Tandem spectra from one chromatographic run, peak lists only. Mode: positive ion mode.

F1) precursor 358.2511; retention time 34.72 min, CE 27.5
Major, > 25 %: [222.879, 164.921, 149.024, 91.055]
Moderate, 5–25 %: [334.819, 232.908, 221.938, 215.084, 162.091, 144.967, 142.954, 114.068, 98.985, 97.009, 97.006, 90.977, 74.103, 58.001]

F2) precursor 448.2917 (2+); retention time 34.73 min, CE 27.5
Major, > 25 %: [306.852, 164.921, 66.417]
Moderate, 5–25 %: [322.825, 294.879, 158.964, 107.967, 97.008, 90.977, 66.415]
Minor, ≤ 5 %: [782.550, 704.533, 701.521, 641.987, 580.555, 519.265, 468.581, 429.154, 278.328, 246.556, 232.910, 209.149, 105.859, 99.183, 97.962, 97.005, 74.641, 71.416]

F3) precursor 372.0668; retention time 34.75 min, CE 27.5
Major, > 25 %: [327.079, 236.288, 227.780, 217.986, 174.993, 153.060, 98.985, 97.009, 97.006, 90.977, 74.976]

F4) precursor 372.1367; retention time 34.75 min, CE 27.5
Major, > 25 %: [327.078, 174.993, 164.921, 98.985, 97.008, 90.977]
Moderate, 5–25 %: [276.876, 208.162, 166.925, 107.967]

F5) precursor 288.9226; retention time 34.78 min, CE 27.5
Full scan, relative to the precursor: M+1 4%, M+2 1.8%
Major, > 25 %: [90.977]
Moderate, 5–25 %: [220.935]
Minor, ≤ 5 %: [280.992, 164.921, 97.006]

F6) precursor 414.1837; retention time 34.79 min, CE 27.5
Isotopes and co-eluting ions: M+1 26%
Major, > 25 %: [327.079, 164.921, 97.009, 97.006, 90.977, 80.949, 65.997, 65.995]
Moderate, 5–25 %: [334.817, 244.901, 151.004, 85.891]

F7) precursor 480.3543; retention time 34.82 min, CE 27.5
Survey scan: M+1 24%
Major, > 25 %: [97.007]
Moderate, 5–25 %: [474.121, 352.741, 294.878, 205.110, 103.861]

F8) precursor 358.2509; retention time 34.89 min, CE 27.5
Major, > 25 %: [164.921, 149.024, 97.007, 91.055]
Moderate, 5–25 %: [289.283, 232.909, 222.879, 215.083, 189.078, 97.009, 90.977, 69.968]

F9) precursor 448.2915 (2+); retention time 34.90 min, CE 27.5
Major, > 25 %: [306.852, 164.921, 66.002]
Moderate, 5–25 %: [740.576, 338.415, 322.825, 294.879, 158.964, 97.009, 97.006, 90.977, 66.004]
Minor, ≤ 5 %: [512.307, 466.964, 453.593, 341.932, 306.284, 275.618, 227.975, 199.383, 157.936, 142.463, 105.597, 103.888, 96.871, 86.728, 83.373, 69.496]

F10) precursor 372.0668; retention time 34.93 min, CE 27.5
Major, > 25 %: [327.078, 97.008, 66.005, 66.003]
Moderate, 5–25 %: [326.074, 215.030, 102.982, 98.985, 87.909]

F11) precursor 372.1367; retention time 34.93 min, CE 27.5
Major, > 25 %: [327.079, 174.993, 168.107, 164.922, 98.985, 97.009, 97.006, 90.977]
Moderate, 5–25 %: [213.783, 184.196, 143.139, 123.964]

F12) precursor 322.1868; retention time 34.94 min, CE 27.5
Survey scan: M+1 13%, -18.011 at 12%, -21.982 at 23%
Major, > 25 %: [315.390, 285.131, 207.017, 187.097, 180.895, 157.050, 101.959, 97.007, 50.062]

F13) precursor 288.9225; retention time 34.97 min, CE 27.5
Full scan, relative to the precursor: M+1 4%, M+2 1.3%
Major, > 25 %: [90.977]
Moderate, 5–25 %: [220.935]
Minor, ≤ 5 %: [280.992, 97.008]

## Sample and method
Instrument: Thermo Q Exactive Orbitrap
Run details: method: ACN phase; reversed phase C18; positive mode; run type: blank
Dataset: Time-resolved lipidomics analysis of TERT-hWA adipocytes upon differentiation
